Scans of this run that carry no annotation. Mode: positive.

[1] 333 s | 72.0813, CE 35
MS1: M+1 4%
(53.0393 23);
(55.0550 56);
(56.0502 45);
(57.0580 302);
(72.0813 999)

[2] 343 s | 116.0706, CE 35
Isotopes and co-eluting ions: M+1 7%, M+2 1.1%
(70.0657 999);
(116.0706 455)

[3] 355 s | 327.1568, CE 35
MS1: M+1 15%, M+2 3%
(212.0945 999)

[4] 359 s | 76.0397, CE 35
(71.9580 852);
(72.3370 864);
(76.0404 999)

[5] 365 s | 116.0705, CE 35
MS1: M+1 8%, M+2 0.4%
(70.0657 999);
(116.0707 453)

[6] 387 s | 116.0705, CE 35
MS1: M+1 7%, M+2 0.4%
(70.0657 999);
(116.0706 470)

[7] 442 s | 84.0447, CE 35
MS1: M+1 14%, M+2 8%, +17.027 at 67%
(56.0502 157);
(84.0448 999)

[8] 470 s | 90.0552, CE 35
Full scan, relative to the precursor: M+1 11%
(72.0815 321);
(85.9153 82);
(90.0553 999)

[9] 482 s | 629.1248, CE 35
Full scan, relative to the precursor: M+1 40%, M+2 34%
(72.0814 24);
(141.1017 28);
(229.0678 23);
(255.0456 51);
(271.0769 62);
(273.0560 25);
(287.0712 23);
(289.0875 76);
(297.0563 24);
(315.0665 999);
(391.0656 26);
(412.1042 48);
(424.1038 47);
(442.1219 33);
(456.0928 77);
(470.1123 31);
(474.1005 28);
(496.0904 23);
(514.0996 175);
(527.1330 23);
(539.1329 33);
(629.1260 210)

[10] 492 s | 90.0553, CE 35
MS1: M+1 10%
(72.0816 999);
(79.3237 203);
(90.0557 521)

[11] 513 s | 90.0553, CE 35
(50.5345 249);
(72.0815 999);
(78.4624 243);
(85.4454 299)

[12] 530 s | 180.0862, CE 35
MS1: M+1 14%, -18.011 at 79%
(85.0289 378);
(127.0389 430);
(152.9787 349);
(163.0894 379);
(167.8289 320);
(180.0885 999)

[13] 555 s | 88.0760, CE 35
(58.6215 180);
(72.0816 999)

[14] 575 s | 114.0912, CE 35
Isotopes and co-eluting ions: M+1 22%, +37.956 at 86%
(52.1007 274);
(66.1930 239);
(66.9046 287);
(70.0657 999);
(75.2648 243);
(88.0760 523)

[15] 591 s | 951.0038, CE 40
(84.0813 463);
(110.0718 620);
(117.8651 345);
(120.0813 681);
(129.1028 602);
(138.0560 999);
(315.6610 357);
(482.5392 392);
(534.9356 351);
(625.7849 404);
(701.3862 360);
(763.3058 390);
(827.4773 377);
(900.0153 433)

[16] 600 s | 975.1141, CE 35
(70.0658 349);
(84.0449 423);
(84.0813 520);
(86.0969 698);
(110.0718 592);
(120.0812 965);
(126.0551 327);
(126.9441 345);
(129.1026 603);
(138.0549 999);
(159.0916 430);
(176.9249 309);
(298.1620 409);
(336.0945 315);
(582.8993 424);
(669.1556 354);
(671.9565 349);
(828.8848 406)

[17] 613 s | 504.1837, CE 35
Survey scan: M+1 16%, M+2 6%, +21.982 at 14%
(212.0946 999)

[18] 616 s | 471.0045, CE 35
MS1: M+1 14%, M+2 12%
(57.0077 57);
(71.0736 77);
(97.0767 94);
(155.8995 999);
(172.9020 524);
(173.9097 365);
(190.9130 75);
(191.9213 172);
(245.1422 66);
(250.9700 69);
(287.9905 123);
(299.9887 74);
(316.0210 80);
(318.0009 101);
(322.8669 73);
(328.3208 70);
(330.0013 92);
(331.9797 254);
(360.0091 137);
(378.0210 173);
(403.9999 226)

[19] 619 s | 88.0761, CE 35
(56.3968 227);
(67.4416 244);
(72.0815 999);
(72.8258 272)

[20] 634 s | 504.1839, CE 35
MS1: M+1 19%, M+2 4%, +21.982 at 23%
(212.0945 999)

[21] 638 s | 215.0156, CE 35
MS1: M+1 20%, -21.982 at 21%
(87.0174 339);
(96.0056 320);
(215.0159 999)

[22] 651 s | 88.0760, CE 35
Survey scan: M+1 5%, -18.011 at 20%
(52.3662 370);
(52.6959 379);
(53.8664 449);
(72.0815 999)

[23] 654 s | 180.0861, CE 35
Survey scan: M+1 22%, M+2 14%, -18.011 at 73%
(55.2644 485);
(63.6617 616);
(75.6076 535);
(80.6789 567);
(85.0291 880);
(91.2880 999);
(103.2395 643)

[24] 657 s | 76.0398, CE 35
(50.3921 848);
(50.9924 835);
(51.6361 801);
(54.0107 862);
(63.6348 999)

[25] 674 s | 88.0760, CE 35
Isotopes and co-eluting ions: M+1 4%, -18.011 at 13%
(64.6392 410);
(72.0813 999)

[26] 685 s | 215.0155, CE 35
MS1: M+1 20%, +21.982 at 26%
(74.0970 343);
(145.0104 265);
(215.0167 999)

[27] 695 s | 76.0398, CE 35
(59.6605 999);
(69.3342 947)

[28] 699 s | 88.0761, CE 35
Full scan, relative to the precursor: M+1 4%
(59.2838 529);
(72.0814 999)

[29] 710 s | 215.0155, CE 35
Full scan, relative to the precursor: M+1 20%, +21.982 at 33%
(206.9509 983);
(208.1046 955);
(209.1740 999)

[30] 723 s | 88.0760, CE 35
(53.4594 314);
(60.6645 296);
(72.0814 999);
(72.4484 328);
(72.7698 329);
(75.0998 345);
(80.8904 354);
(83.5352 308);
(83.7978 357)

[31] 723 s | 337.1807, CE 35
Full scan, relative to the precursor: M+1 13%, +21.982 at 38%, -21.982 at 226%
(191.0763 999)

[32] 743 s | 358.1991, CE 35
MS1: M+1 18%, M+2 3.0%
(212.0946 999)

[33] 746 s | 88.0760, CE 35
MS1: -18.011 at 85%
(53.9167 243);
(61.9657 259);
(72.0814 999);
(76.9465 286)

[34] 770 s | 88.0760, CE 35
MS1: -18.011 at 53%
(52.6311 393);
(72.0813 999);
(76.6046 454)

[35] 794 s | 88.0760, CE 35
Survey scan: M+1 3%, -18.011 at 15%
(61.1750 251);
(72.0814 999)

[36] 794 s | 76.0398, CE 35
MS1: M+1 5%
(50.7402 584);
(51.2540 719);
(54.1121 648);
(59.9773 730);
(76.0402 999)

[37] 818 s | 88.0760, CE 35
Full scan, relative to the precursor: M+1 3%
(52.4181 474);
(67.0434 479);
(72.0817 999);
(72.6148 530);
(85.7444 473)

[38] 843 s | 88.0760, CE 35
(51.6973 280);
(54.6749 256);
(56.3786 287);
(61.5445 276);
(62.6460 265);
(67.3836 249);
(69.6393 270);
(70.1522 296);
(72.0815 999)

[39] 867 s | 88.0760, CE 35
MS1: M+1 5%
(72.0816 999)

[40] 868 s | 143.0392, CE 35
(97.0080 154);
(98.0604 37);
(102.0137 33);
(120.0236 999);
(124.9378 35);
(143.0402 29)

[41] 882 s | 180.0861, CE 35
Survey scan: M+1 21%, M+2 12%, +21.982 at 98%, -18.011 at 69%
(53.9915 374);
(85.0291 815);
(100.0149 445);
(174.9843 999)

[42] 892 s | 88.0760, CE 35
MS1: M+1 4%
(50.4607 253);
(51.8895 243);
(71.0174 257);
(72.0816 999);
(79.5567 281);
(81.3329 274)

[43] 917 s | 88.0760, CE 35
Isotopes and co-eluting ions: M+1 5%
(72.0813 999);
(77.1018 271);
(80.3602 264);
(80.5334 235)

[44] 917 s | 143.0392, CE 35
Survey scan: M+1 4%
(97.0079 129);
(102.0133 31);
(120.0236 999);
(124.9381 30);
(143.0399 26)

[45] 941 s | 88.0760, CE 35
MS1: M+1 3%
(53.7632 214);
(54.3760 250);
(72.0815 999)

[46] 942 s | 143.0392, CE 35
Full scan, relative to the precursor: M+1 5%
(97.0078 143);
(102.0134 29);
(120.0235 999);
(143.0392 27)

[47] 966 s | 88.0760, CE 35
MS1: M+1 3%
(54.3543 152);
(72.0811 999)

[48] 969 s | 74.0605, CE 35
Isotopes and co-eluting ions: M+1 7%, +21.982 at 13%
(53.7378 908);
(55.4169 939);
(56.0685 937);
(68.9728 999)

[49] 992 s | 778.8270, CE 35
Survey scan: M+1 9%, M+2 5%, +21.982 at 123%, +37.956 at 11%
(128.9533 483);
(340.8815 25);
(380.8755 21);
(446.8450 999);
(464.8560 82);
(486.8379 472);
(486.9095 24);
(504.8474 34)

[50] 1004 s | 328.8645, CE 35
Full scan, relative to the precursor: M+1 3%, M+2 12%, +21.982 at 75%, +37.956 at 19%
(144.9271 195);
(160.9010 999)

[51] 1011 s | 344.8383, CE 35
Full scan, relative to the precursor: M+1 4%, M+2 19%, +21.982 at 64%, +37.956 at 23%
(144.9272 35);
(160.9009 878);
(176.8749 999)

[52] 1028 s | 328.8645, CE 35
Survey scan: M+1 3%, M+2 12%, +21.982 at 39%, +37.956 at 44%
(144.9271 200);
(160.9009 999);
(160.9231 21)

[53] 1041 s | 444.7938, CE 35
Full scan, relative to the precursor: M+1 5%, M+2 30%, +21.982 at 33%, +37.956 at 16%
(110.8975 25);
(139.8458 24);
(160.9009 198);
(161.1424 20);
(176.8154 23);
(176.8749 999);
(225.1123 23);
(239.8894 22);
(263.9800 23);
(282.8385 61);
(283.9514 24);
(363.1084 28)

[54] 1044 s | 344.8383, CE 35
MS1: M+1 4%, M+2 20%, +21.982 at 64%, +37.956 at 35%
(144.9277 38);
(160.8804 23);
(160.9010 994);
(176.8513 20);
(176.8750 999)

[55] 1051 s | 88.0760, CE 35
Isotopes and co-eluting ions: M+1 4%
(54.3918 174);
(57.1063 143);
(66.1299 183);
(66.2655 176);
(69.1725 187);
(71.3691 194);
(72.0811 999);
(80.5181 230)

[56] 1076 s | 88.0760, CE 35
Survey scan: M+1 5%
(55.2289 25);
(70.0657 202);
(71.4698 31);
(76.4923 30);
(86.4069 32);
(88.0760 999)

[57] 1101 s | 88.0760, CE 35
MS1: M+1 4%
(50.8779 161);
(72.0814 999);
(85.8847 207)

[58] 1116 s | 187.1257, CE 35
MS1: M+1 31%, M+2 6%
(83.0860 122);
(88.0218 999);
(128.9533 202);
(146.9249 688);
(187.1261 541)

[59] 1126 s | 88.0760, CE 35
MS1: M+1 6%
(50.6484 179);
(72.0814 999);
(83.1053 207)

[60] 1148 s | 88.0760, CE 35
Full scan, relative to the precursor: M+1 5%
(72.0817 999)

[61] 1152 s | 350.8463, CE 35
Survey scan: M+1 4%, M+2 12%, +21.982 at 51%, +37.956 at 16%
(81.9956 21);
(86.9855 23);
(102.0503 23);
(144.9272 235);
(160.9009 999);
(257.9209 25);
(280.9236 47)

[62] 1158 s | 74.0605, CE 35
(59.4613 981);
(62.9327 845);
(65.4219 999)

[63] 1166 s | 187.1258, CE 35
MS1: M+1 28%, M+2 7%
(51.9317 123);
(67.9151 174);
(83.0859 414);
(88.0222 722);
(128.9536 227);
(146.9247 999);
(187.1268 565)

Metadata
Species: Mus musculus
Mass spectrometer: Thermo Q Exactive Orbitrap
Material: maternal serum
Health: normal pregnancy (euglycemic)
Treatment: 13C-glucose infusion of dam for 3 hours
Time: embryonic day 18
Genotype: wild type dam
Sample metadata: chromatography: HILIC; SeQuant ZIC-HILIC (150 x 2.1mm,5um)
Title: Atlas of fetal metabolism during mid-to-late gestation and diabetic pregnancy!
